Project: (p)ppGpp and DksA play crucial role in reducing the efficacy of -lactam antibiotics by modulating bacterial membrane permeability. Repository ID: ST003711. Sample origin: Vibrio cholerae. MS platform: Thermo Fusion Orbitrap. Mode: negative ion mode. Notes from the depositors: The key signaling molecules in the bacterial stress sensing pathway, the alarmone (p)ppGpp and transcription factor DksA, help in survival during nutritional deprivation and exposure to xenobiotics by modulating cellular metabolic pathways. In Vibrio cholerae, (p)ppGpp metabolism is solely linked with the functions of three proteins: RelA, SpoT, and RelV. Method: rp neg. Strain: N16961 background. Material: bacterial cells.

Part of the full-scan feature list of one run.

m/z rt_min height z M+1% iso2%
250.1450 10.39 1.6e5 - - -
704.4878 10.39 4.4e4 1 47 -
511.3043 10.42 4.0e4 1 27 -
276.1606 10.45 3.9e5 - - -
473.2827 10.45 1.5e5 1 31 -
243.1967 10.48 1.5e5 - - -
455.2416 10.51 2.6e5 1 23 -
267.1968 10.51 6.0e4 - - -
759.5187 10.51 5.1e4 1 47 12
450.2628 10.54 7.2e6 1 24 3
518.2501 10.54 3.0e5 1 23 -
901.5332 10.54 7.3e4 - - -
297.2437 10.54 5.5e4 - - -
309.1745 10.57 2.9e6 1 15 -
745.5026 10.60 1.2e6 1 44 9
716.5239 10.60 5.2e5 1 45 10
279.1637 10.60 4.7e4 - - -
323.1686 10.63 1.6e5 1 17 -
321.1741 10.63 7.9e4 - - -
269.2124 10.66 1.3e6 1 16 -
762.4390 10.66 8.9e4 1 40 -
481.2571 10.69 1.4e6 1 21 3
311.1688 10.72 2.4e7 1 19 4
353.2003 10.72 1.1e6 1 17 4
275.1688 10.72 3.9e5 1 12 5
379.1561 10.72 2.2e5 1 18 4
362.2467 10.78 1.9e5 - - -
421.2267 10.84 3.3e6 1 23 4
397.2267 10.84 4.5e5 1 19 4
730.4643 10.87 1.6e5 1 43 10
407.2205 10.87 8.3e4 1 22 -
452.2784 10.90 7.7e5 1 21 -
441.2529 10.90 1.8e5 1 20 -
662.4770 10.93 5.6e6 1 39 9
485.2791 10.95 5.4e4 1 30 -
293.1795 10.98 5.8e6 1 15 4
660.4612 10.98 2.8e5 1 38 -
337.1843 10.98 4.8e4 1 19 -
92.0070 11.01 6.6e4 - - -
325.1845 11.07 1.6e7 1 20 4
452.2784 11.07 5.7e6 1 24 3
271.2280 11.07 1.8e5 - - -
520.2658 11.07 1.1e5 - - -
403.3065 11.07 5.9e4 - - -
295.2279 11.07 3.9e4 - - -
393.1718 11.13 1.4e5 1 16 -
645.4505 11.16 6.5e4 - - -
690.5085 11.19 4.8e5 1 41 9
349.2418 11.19 6.3e4 1 18 -
478.2941 11.22 4.5e6 1 25 4
719.4871 11.22 3.2e6 1 43 9
693.4713 11.22 7.5e5 1 39 10
714.5082 11.22 4.7e5 1 42 -
728.5238 11.22 1.5e5 1 45 10
546.2815 11.22 1.5e5 - - -
787.4746 11.22 5.4e4 1 49 -
297.2437 11.25 1.9e5 - - -
658.4456 11.25 7.5e4 1 34 -
271.2281 11.31 4.5e4 - - -
337.2057 11.37 4.7e5 1 17 -
409.2362 11.37 2.4e5 1 22 -
483.2730 11.43 2.3e6 1 25 4
339.2001 11.46 6.6e6 1 21 4
351.2905 11.46 7.8e4 - - -
492.3098 11.49 8.3e4 - - -
443.2476 11.49 4.5e4 1 17 -
688.4927 11.55 7.4e6 1 42 10
435.2519 11.57 7.2e4 1 23 -
381.2318 11.60 1.7e5 1 23 -
339.2540 11.60 6.0e4 - - -
253.2175 11.63 4.6e4 - - -
509.2887 11.66 1.7e6 1 26 4
293.1798 11.66 1.2e5 - - -
116.9207 11.66 6.6e4 - - -
131.9442 11.66 4.7e4 - - -
452.2785 11.66 4.7e4 - - -
209.0043 11.66 4.1e4 - - -
101.9336 11.66 3.9e4 - - -
115.9205 11.69 5.4e5 - - -
130.9440 11.69 3.5e5 - - -
100.9334 11.69 3.2e5 - - -
110.9756 11.69 9.5e4 - - -
80.9747 11.69 9.3e4 - - -
375.2754 11.69 8.8e4 - - -
748.5227 11.69 8.5e4 1 28 -
176.9980 11.69 5.0e4 - - -
429.1952 11.69 4.4e4 - - -
82.9717 11.69 4.4e4 - - -
756.4799 11.72 2.2e5 1 44 11
132.9233 11.72 9.2e4 - - -
425.2581 11.72 8.1e4 1 20 -
68.9955 11.75 4.9e4 - - -
716.5247 11.78 3.8e5 1 48 11
818.4507 11.78 6.7e4 1 49 14
226.9949 11.78 5.6e4 - - -
130.9924 11.78 4.4e4 - - -
144.9917 11.78 4.2e4 - - -
747.5193 11.81 1.7e5 - - -
782.4958 11.81 1.1e5 1 50 21
787.4747 11.81 6.3e4 1 45 12
702.5084 11.81 6.1e4 1 47 10
194.9886 11.81 5.0e4 - - -
714.5084 11.84 2.2e6 1 44 -
144.9233 11.84 5.6e4 - - -
844.4664 11.84 5.0e4 1 48 21
174.9560 11.90 1.3e6 1 3 1
662.4773 11.90 7.9e4 1 38 10
146.9612 11.90 7.7e4 - - -
304.9142 11.93 1.5e5 1 5 -
372.9016 11.93 8.0e4 - - -
160.8419 11.93 6.0e4 - - -
162.8390 11.96 5.4e4 - - -
288.9367 11.96 4.2e4 - - -
174.8290 11.99 8.2e4 - - -
180.8620 11.99 5.7e4 - - -
134.8751 11.99 5.1e4 - - -
321.2107 11.99 3.9e4 1 17 -
170.8332 12.02 4.2e5 1 5 47
242.9437 12.02 3.1e5 1 5 2
168.8362 12.02 2.7e5 - - -
191.9462 12.02 1.6e5 - - -
164.9272 12.02 1.2e5 - - -
136.8721 12.02 6.9e4 - - -
440.8892 12.02 6.6e4 1 9 -
197.8522 12.02 5.1e4 - - -
174.8272 12.02 4.8e4 1 15 67
232.9148 12.02 4.7e4 - - -
198.9227 12.02 4.1e4 - - -
195.8552 12.02 3.9e4 - - -
310.9312 12.05 1.5e5 1 6 -
259.9339 12.05 7.5e4 - - -
226.9661 12.05 6.2e4 1 13 16
178.8650 12.05 5.6e4 - - -
327.9213 12.08 4.6e4 - - -
508.8766 12.08 4.0e4 - - -
378.9187 12.11 1.2e5 1 7 -
446.9061 12.11 5.7e4 1 10 -
614.2736 12.11 4.9e4 2 44 -
395.9089 12.11 4.7e4 - - -
102.9566 12.23 1.0e5 - - -
316.9481 12.23 9.0e4 1 8 -
238.9318 12.26 4.0e4 - - -
230.9559 12.44 4.8e4 - - -
384.9356 12.46 4.0e4 - - -
180.9732 12.49 1.7e5 1 4 -
132.8677 12.61 6.5e4 - - -
111.0198 12.61 5.1e4 - - -
152.9784 12.61 4.5e4 - - -
93.0077 12.64 4.3e4 - - -
132.8677 12.79 6.9e4 - - -
93.0077 12.85 5.2e4 - - -
96.9694 13.08 4.3e4 - - -
96.9599 13.11 4.6e4 - - -
111.0198 13.20 4.0e4 - - -
214.8800 13.30 5.8e4 - - -
96.9599 13.41 5.9e4 - - -
132.8677 13.53 4.2e4 - - -
96.9599 13.62 6.9e4 - - -
93.0077 13.62 4.9e4 - - -
